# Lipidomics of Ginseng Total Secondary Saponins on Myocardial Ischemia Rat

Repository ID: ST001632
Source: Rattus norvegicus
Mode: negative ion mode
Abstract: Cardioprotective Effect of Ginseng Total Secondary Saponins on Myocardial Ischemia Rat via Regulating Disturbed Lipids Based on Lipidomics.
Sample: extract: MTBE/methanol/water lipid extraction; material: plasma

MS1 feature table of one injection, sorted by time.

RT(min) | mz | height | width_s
7.66 | 588.086 | 3.7e3 | 4
7.66 | 589.433 | 3.5e3 | 7
7.66 | 588.593 | 3.0e3 | 8
7.66 | 587.986 | 2.9e3 | 6
7.66 | 588.653 | 2.5e3 | 7
7.66 | 564.601 | 2.4e3 | 6
7.66 | 588.009 | 2.3e3 | 9
7.66 | 589.566 | 1.9e3 | 6
7.68 | 528.310 | 9.4e3 | 6
7.68 | 524.279 | 5.1e3 | 8
7.68 | 672.292 | 4.9e3 | 6
7.68 | 678.311 | 4.2e3 | 11
7.69 | 724.306 | 9.0e3 | 6
7.69 | 632.358 | 2.6e3 | 11
7.71 | 640.293 | 2.7e3 | 4
7.73 | 995.613 | 1.0e4 | 5
7.73 | 791.491 | 7.4e3 | 10
7.73 | 1043.613 | 5.4e3 | 6
7.76 | 838.561 | 9.9e3 | 6
7.78 | 862.562 | 1.1e4 | 5
7.78 | 882.549 | 8.7e3 | 5
7.78 | 598.290 | 6.6e3 | 17
7.78 | 827.562 | 6.5e3 | 14
7.78 | 433.237 | 6.0e3 | 8
7.78 | 828.555 | 4.8e3 | 26
7.78 | 693.296 | 2.8e3 | 12
7.80 | 952.570 | 1.1e4 | 6
7.80 | 928.570 | 8.1e3 | 4
7.81 | 457.236 | 1.1e4 | 6
7.81 | 1052.655 | 1.1e4 | 5
7.81 | 1025.637 | 7.6e3 | 6
7.81 | 480.310 | 6.0e3 | 8
7.81 | 540.093 | 2.3e3 | 12
7.81 | 584.321 | 2.0e3 | 10
7.81 | 608.293 | 1.9e3 | 8
7.81 | 540.570 | 1.8e3 | 5
7.81 | 539.693 | 1.3e3 | 7
7.83 | 552.331 | 8.7e3 | 11
7.85 | 742.500 | 3.4e3 | 12
7.85 | 626.312 | 1.9e3 | 10
7.85 | 539.916 | 1.4e3 | 8
7.88 | 888.506 | 3.4e3 | 4
7.90 | 904.576 | 1.7e3 | 5
7.90 | 600.287 | 1.5e3 | 4
7.92 | 550.352 | 9.7e3 | 6
7.92 | 452.279 | 5.1e3 | 5
7.94 | 625.308 | 9.6e3 | 15
7.94 | 744.293 | 2.3e3 | 6
7.97 | 541.313 | 8.8e3 | 8
7.97 | 654.311 | 6.6e3 | 4
7.97 | 592.293 | 6.2e3 | 17
7.97 | 686.352 | 3.7e3 | 5
7.99 | 1025.635 | 1.3e4 | 13
7.99 | 624.292 | 1.1e4 | 17
7.99 | 1035.502 | 7.7e3 | 6
7.99 | 1165.622 | 7.6e3 | 9
7.99 | 610.324 | 7.6e3 | 17
7.99 | 939.667 | 6.3e3 | 8
7.99 | 725.510 | 4.3e3 | 4
7.99 | 540.639 | 4.3e3 | 7
7.99 | 1035.127 | 3.9e3 | 5
7.99 | 540.096 | 3.2e3 | 13
8.01 | 540.258 | 1.3e4 | 9
8.01 | 540.224 | 9.0e3 | 10
8.01 | 540.227 | 8.8e3 | 9
8.01 | 540.206 | 8.2e3 | 10
8.01 | 540.213 | 7.1e3 | 13
8.01 | 540.085 | 5.0e3 | 7
8.01 | 1036.707 | 4.7e3 | 9
8.01 | 540.063 | 4.5e3 | 10
8.01 | 540.734 | 3.2e3 | 10
8.01 | 539.999 | 2.9e3 | 12
8.01 | 540.109 | 2.9e3 | 13
8.01 | 540.620 | 2.8e3 | 13
8.01 | 539.780 | 2.7e3 | 13
8.01 | 539.920 | 2.1e3 | 11
8.02 | 1035.368 | 6.0e3 | 9
8.02 | 540.005 | 5.6e3 | 7
8.02 | 1036.792 | 5.0e3 | 6
8.02 | 540.600 | 4.8e3 | 9
8.02 | 539.992 | 3.8e3 | 5
8.02 | 539.984 | 2.8e3 | 6
8.04 | 517.840 | 9.4e3 | 8
8.04 | 584.357 | 9.1e3 | 11
8.04 | 541.344 | 8.9e3 | 13
8.04 | 541.353 | 8.7e3 | 10
8.04 | 1035.425 | 5.3e3 | 7
8.04 | 1035.449 | 5.2e3 | 7
8.04 | 540.068 | 4.9e3 | 8
8.04 | 1036.444 | 4.6e3 | 6
8.04 | 539.938 | 4.3e3 | 10
8.04 | 1035.906 | 4.1e3 | 8
8.04 | 540.100 | 4.0e3 | 10
8.04 | 539.963 | 4.0e3 | 11
8.04 | 540.078 | 4.0e3 | 10
8.04 | 540.041 | 3.9e3 | 10
8.04 | 540.567 | 3.9e3 | 10
8.04 | 540.092 | 3.8e3 | 6
8.04 | 539.899 | 3.5e3 | 11
8.04 | 540.058 | 3.3e3 | 11
8.04 | 540.659 | 2.8e3 | 12
8.04 | 539.944 | 2.7e3 | 13
8.04 | 540.631 | 2.3e3 | 14
8.04 | 540.046 | 2.1e3 | 12
8.05 | 579.342 | 5.8e3 | 5
8.05 | 1103.615 | 5.1e3 | 12
8.05 | 541.272 | 3.8e3 | 7
8.05 | 540.704 | 3.3e3 | 14
8.05 | 539.951 | 3.3e3 | 11
8.05 | 540.011 | 3.0e3 | 11
8.05 | 540.075 | 2.9e3 | 11
8.05 | 539.907 | 2.8e3 | 8
8.05 | 540.031 | 2.8e3 | 13
8.05 | 539.890 | 2.5e3 | 12
8.07 | 480.310 | 1.2e4 | 10
8.07 | 724.507 | 1.2e4 | 12
8.07 | 540.198 | 6.2e3 | 12
8.07 | 540.135 | 4.1e3 | 13
8.07 | 540.674 | 3.3e3 | 14
8.07 | 540.054 | 3.1e3 | 12
8.09 | 671.292 | 1.0e4 | 17
8.09 | 654.311 | 5.8e3 | 8
8.09 | 540.642 | 3.5e3 | 7
8.09 | 541.371 | 2.8e3 | 6
8.09 | 540.016 | 2.4e3 | 5
8.10 | 1026.639 | 1.0e4 | 12
8.12 | 625.309 | 1.0e4 | 10
8.12 | 608.307 | 6.5e3 | 5
8.12 | 625.296 | 2.6e3 | 8
8.15 | 714.478 | 1.1e4 | 20
8.15 | 658.334 | 3.0e3 | 6
8.17 | 791.491 | 5.6e3 | 20
8.17 | 626.312 | 2.0e3 | 7
8.19 | 904.573 | 2.3e3 | 16
8.21 | 589.334 | 1.8e3 | 8
8.22 | 853.578 | 1.1e4 | 24
8.22 | 565.335 | 2.4e3 | 9
8.24 | 740.474 | 1.8e3 | 14
8.26 | 627.409 | 3.6e3 | 12
8.26 | 567.279 | 1.7e3 | 8
8.26 | 566.531 | 1.6e3 | 13
8.28 | 605.358 | 4.7e3 | 8
8.28 | 991.699 | 3.1e3 | 4
8.28 | 634.320 | 1.9e3 | 12
8.28 | 608.359 | 1.4e3 | 11
8.30 | 506.326 | 1.0e4 | 8
8.30 | 558.315 | 7.2e3 | 10
8.30 | 618.308 | 4.1e3 | 8
8.30 | 692.292 | 2.6e3 | 5
8.30 | 585.360 | 1.9e3 | 8
8.30 | 610.337 | 1.8e3 | 9
8.30 | 566.119 | 1.6e3 | 9
8.30 | 566.088 | 1.3e3 | 12
8.30 | 566.031 | 1.2e3 | 8
8.30 | 566.578 | 1.1e3 | 8
8.30 | 566.064 | 1.1e3 | 10
8.30 | 566.040 | 1.1e3 | 10
8.30 | 566.712 | 1.0e3 | 9
8.31 | 826.559 | 1.2e4 | 21
8.31 | 1155.685 | 1.2e4 | 6
8.31 | 624.305 | 9.8e3 | 10
8.31 | 1104.687 | 6.1e3 | 5
8.31 | 612.352 | 5.4e3 | 6
8.31 | 680.327 | 5.2e3 | 9
8.31 | 567.367 | 4.8e3 | 9
8.31 | 1077.667 | 4.2e3 | 6
8.31 | 610.373 | 3.2e3 | 9
8.31 | 846.533 | 2.7e3 | 8
8.31 | 566.644 | 1.9e3 | 6
8.31 | 567.481 | 1.8e3 | 8
8.31 | 567.303 | 1.7e3 | 10
8.31 | 566.652 | 1.6e3 | 8
8.31 | 566.049 | 1.6e3 | 10
8.31 | 566.016 | 1.5e3 | 5
8.31 | 543.849 | 1.5e3 | 4
8.31 | 566.099 | 1.4e3 | 9
8.31 | 566.670 | 1.3e3 | 8
8.31 | 566.057 | 1.3e3 | 6
8.31 | 566.630 | 1.2e3 | 14
8.31 | 566.687 | 1.1e3 | 6
8.31 | 565.954 | 9.8e2 | 6
8.33 | 651.324 | 9.0e3 | 10
8.33 | 650.308 | 7.9e3 | 9
8.33 | 764.292 | 4.6e3 | 9
8.33 | 566.126 | 1.5e3 | 8
8.33 | 566.111 | 1.2e3 | 8
8.33 | 566.677 | 9.8e2 | 10
8.35 | 1075.697 | 5.8e3 | 6
8.35 | 566.411 | 3.4e3 | 11
8.35 | 742.500 | 2.6e3 | 21
8.35 | 566.213 | 2.6e3 | 9
8.35 | 566.230 | 2.1e3 | 10
8.35 | 566.170 | 1.7e3 | 9
8.35 | 566.544 | 1.4e3 | 6
8.37 | 526.340 | 2.4e3 | 7
8.37 | 829.559 | 2.3e3 | 10
8.37 | 626.303 | 1.9e3 | 8
8.39 | 860.549 | 7.6e3 | 11
8.39 | 543.342 | 4.8e3 | 4
8.39 | 656.309 | 4.4e3 | 5
8.39 | 662.326 | 2.7e3 | 4
8.39 | 566.196 | 2.0e3 | 16
8.39 | 566.661 | 1.0e3 | 9
8.39 | 565.970 | 9.7e2 | 10
8.40 | 564.331 | 3.1e3 | 19
8.40 | 1045.687 | 2.9e3 | 5
8.42 | 478.295 | 9.7e3 | 8
8.42 | 592.323 | 7.8e3 | 7
8.42 | 567.339 | 3.8e3 | 9
8.42 | 770.310 | 2.0e3 | 8
8.42 | 589.335 | 1.9e3 | 10
8.46 | 684.350 | 2.3e3 | 7
8.53 | 436.284 | 4.7e3 | 7
8.53 | 592.342 | 1.1e3 | 7
8.55 | 848.549 | 1.8e3 | 4
8.57 | 1063.698 | 6.8e3 | 4
8.57 | 690.322 | 6.3e3 | 5
8.57 | 639.324 | 3.3e3 | 4
8.57 | 612.305 | 3.1e3 | 4
8.57 | 638.308 | 3.0e3 | 5
8.57 | 544.318 | 2.0e3 | 7
8.57 | 792.494 | 2.0e3 | 12
8.59 | 660.350 | 1.0e4 | 5
8.59 | 684.305 | 5.0e3 | 7
8.59 | 740.475 | 1.3e3 | 9
8.59 | 600.390 | 1.2e3 | 7
8.60 | 609.353 | 4.2e3 | 4
8.60 | 554.309 | 1.2e3 | 9
8.66 | 667.308 | 1.1e4 | 7
8.66 | 569.358 | 6.0e3 | 5
8.66 | 682.326 | 4.2e3 | 5
8.68 | 550.352 | 9.7e3 | 7
8.71 | 653.302 | 1.1e4 | 5
8.75 | 540.320 | 1.0e3 | 5
8.77 | 949.673 | 3.8e3 | 20
8.79 | 648.350 | 2.1e3 | 14
8.81 | 462.300 | 3.5e3 | 4
8.84 | 772.325 | 4.1e3 | 15
8.86 | 653.340 | 1.2e4 | 18
8.86 | 682.343 | 6.8e3 | 7
8.86 | 791.491 | 4.9e3 | 15
8.86 | 587.359 | 3.1e3 | 6
8.88 | 652.324 | 1.2e4 | 9
8.88 | 699.324 | 9.4e3 | 7
8.88 | 569.344 | 9.1e3 | 5
8.88 | 626.321 | 7.9e3 | 16
8.88 | 614.368 | 7.5e3 | 5
8.88 | 569.377 | 5.7e3 | 5
8.88 | 827.563 | 5.5e3 | 10
8.88 | 1081.699 | 5.4e3 | 5
8.88 | 569.389 | 5.2e3 | 5
8.88 | 568.270 | 4.8e3 | 7
8.88 | 828.555 | 4.2e3 | 11
8.88 | 568.464 | 4.1e3 | 7
8.88 | 569.334 | 3.7e3 | 6
8.88 | 569.322 | 3.5e3 | 5
8.88 | 714.384 | 3.5e3 | 5
8.88 | 568.637 | 3.2e3 | 5
8.88 | 568.219 | 3.1e3 | 7
8.88 | 569.315 | 3.1e3 | 5
8.88 | 568.151 | 2.4e3 | 6
8.88 | 950.676 | 2.1e3 | 29
8.88 | 568.602 | 1.9e3 | 6
8.88 | 567.967 | 1.7e3 | 4
8.88 | 568.033 | 1.5e3 | 4
8.88 | 569.462 | 1.4e3 | 4
8.88 | 568.649 | 1.3e3 | 7
8.88 | 567.934 | 1.2e3 | 4
8.88 | 569.237 | 1.2e3 | 5
8.88 | 568.754 | 1.1e3 | 4
8.89 | 560.331 | 9.5e3 | 7
8.89 | 568.301 | 7.7e3 | 7
8.89 | 568.441 | 6.5e3 | 7
8.89 | 568.480 | 4.4e3 | 7
8.89 | 766.307 | 4.3e3 | 15
8.89 | 636.324 | 4.3e3 | 5
8.89 | 568.468 | 4.1e3 | 7
8.89 | 568.239 | 4.1e3 | 7
8.89 | 568.250 | 4.1e3 | 6
8.89 | 568.262 | 3.9e3 | 7
8.89 | 545.864 | 3.7e3 | 4
8.89 | 568.235 | 3.4e3 | 6
8.89 | 568.183 | 2.7e3 | 5
8.89 | 568.207 | 2.7e3 | 6
8.89 | 568.164 | 2.3e3 | 9
8.89 | 568.629 | 2.2e3 | 4
8.89 | 568.160 | 2.2e3 | 5
8.89 | 568.619 | 2.0e3 | 6
8.89 | 567.982 | 1.8e3 | 5
8.89 | 568.056 | 1.6e3 | 4
8.89 | 568.130 | 1.6e3 | 5
8.89 | 568.589 | 1.5e3 | 6
8.89 | 569.504 | 1.4e3 | 6
8.89 | 569.061 | 1.3e3 | 7
8.89 | 567.849 | 1.2e3 | 5
8.89 | 567.652 | 9.9e2 | 7
8.91 | 654.343 | 5.2e3 | 7
8.91 | 568.767 | 9.7e2 | 6
8.93 | 569.353 | 7.7e3 | 12
8.93 | 578.383 | 4.4e3 | 5
8.93 | 642.363 | 3.8e3 | 6
8.93 | 792.494 | 2.4e3 | 8
8.93 | 569.106 | 1.8e3 | 6
8.95 | 581.366 | 3.6e3 | 6
8.98 | 854.581 | 5.4e3 | 15
8.98 | 480.303 | 3.4e3 | 5
8.98 | 588.331 | 3.0e3 | 5
9.00 | 1004.678 | 4.4e3 | 5
9.00 | 627.409 | 4.4e3 | 14
9.02 | 741.497 | 1.1e4 | 17
9.04 | 705.341 | 5.1e3 | 15
9.05 | 560.330 | 1.1e4 | 15
9.05 | 569.454 | 4.7e3 | 7
9.05 | 568.040 | 2.6e3 | 5
9.07 | 569.340 | 1.2e4 | 10
9.07 | 1081.699 | 1.1e4 | 12
9.07 | 568.566 | 6.2e3 | 10
9.07 | 568.113 | 5.8e3 | 10
9.07 | 569.218 | 5.7e3 | 7
9.07 | 568.056 | 4.9e3 | 9
9.07 | 568.013 | 4.4e3 | 9
9.07 | 567.758 | 4.0e3 | 4
9.09 | 568.126 | 7.3e3 | 10
9.09 | 568.133 | 6.9e3 | 8
9.09 | 1092.825 | 6.6e3 | 7
9.09 | 1092.607 | 6.0e3 | 8
9.09 | 568.613 | 6.0e3 | 7
9.09 | 568.681 | 4.8e3 | 8
9.09 | 568.765 | 3.8e3 | 10
9.09 | 567.984 | 3.6e3 | 10
9.09 | 567.992 | 3.5e3 | 10
9.09 | 567.916 | 3.1e3 | 12
9.09 | 568.029 | 2.6e3 | 11
9.10 | 569.378 | 1.2e4 | 10
9.10 | 568.091 | 7.5e3 | 7
9.10 | 545.873 | 7.5e3 | 8
9.10 | 568.664 | 5.9e3 | 8
9.10 | 568.691 | 5.9e3 | 7
9.10 | 568.117 | 5.8e3 | 9
9.10 | 568.676 | 5.6e3 | 8
9.10 | 568.593 | 5.6e3 | 8
9.10 | 568.045 | 5.5e3 | 7
9.10 | 568.730 | 5.1e3 | 7
9.10 | 1092.809 | 5.1e3 | 8
9.10 | 567.765 | 5.1e3 | 11
9.10 | 567.882 | 5.0e3 | 7
9.10 | 568.068 | 4.9e3 | 8
9.10 | 568.121 | 4.6e3 | 10
9.10 | 568.061 | 4.4e3 | 10
9.10 | 569.241 | 4.4e3 | 8
9.10 | 568.003 | 4.3e3 | 9
9.10 | 567.957 | 4.0e3 | 10
9.10 | 567.906 | 3.9e3 | 7
9.10 | 568.705 | 3.9e3 | 9
9.10 | 1091.486 | 3.9e3 | 7
9.10 | 1091.469 | 3.8e3 | 6
9.10 | 567.945 | 3.8e3 | 9
9.10 | 568.711 | 3.3e3 | 12
9.10 | 567.949 | 3.2e3 | 7
9.10 | 567.831 | 3.1e3 | 11
9.12 | 568.137 | 7.8e3 | 7
9.12 | 569.273 | 7.5e3 | 7
9.12 | 568.624 | 7.0e3 | 8
9.12 | 569.265 | 6.4e3 | 6
9.12 | 568.617 | 6.3e3 | 9
9.12 | 568.738 | 5.7e3 | 7
9.12 | 568.601 | 5.6e3 | 6
9.12 | 568.102 | 5.5e3 | 10
9.12 | 568.670 | 5.4e3 | 8
9.12 | 568.795 | 5.1e3 | 7
9.12 | 568.719 | 5.0e3 | 10
9.12 | 568.784 | 5.0e3 | 7
9.12 | 569.226 | 4.9e3 | 10
9.12 | 567.965 | 4.6e3 | 9
9.12 | 568.694 | 4.6e3 | 8
9.12 | 567.930 | 4.5e3 | 10
9.12 | 568.699 | 4.5e3 | 8
9.12 | 567.789 | 4.3e3 | 8
9.12 | 567.852 | 4.2e3 | 10
9.12 | 612.351 | 4.1e3 | 12
9.12 | 568.686 | 3.8e3 | 8
9.12 | 568.771 | 3.8e3 | 8
9.12 | 568.087 | 3.8e3 | 9
9.12 | 546.354 | 3.6e3 | 8
9.12 | 568.750 | 3.3e3 | 9
9.12 | 567.736 | 3.2e3 | 12
9.13 | 612.388 | 1.1e4 | 10
9.13 | 794.593 | 9.9e3 | 5
9.13 | 568.145 | 8.2e3 | 7
9.13 | 568.082 | 7.6e3 | 7
9.13 | 568.051 | 7.1e3 | 7
9.13 | 568.640 | 6.9e3 | 8
9.13 | 568.658 | 6.6e3 | 7
9.13 | 568.653 | 6.3e3 | 9
9.13 | 568.033 | 6.2e3 | 9
9.13 | 568.604 | 6.1e3 | 12
9.13 | 567.972 | 5.9e3 | 8
9.13 | 568.021 | 5.3e3 | 9
9.13 | 1091.505 | 5.2e3 | 5
9.13 | 568.777 | 4.8e3 | 7
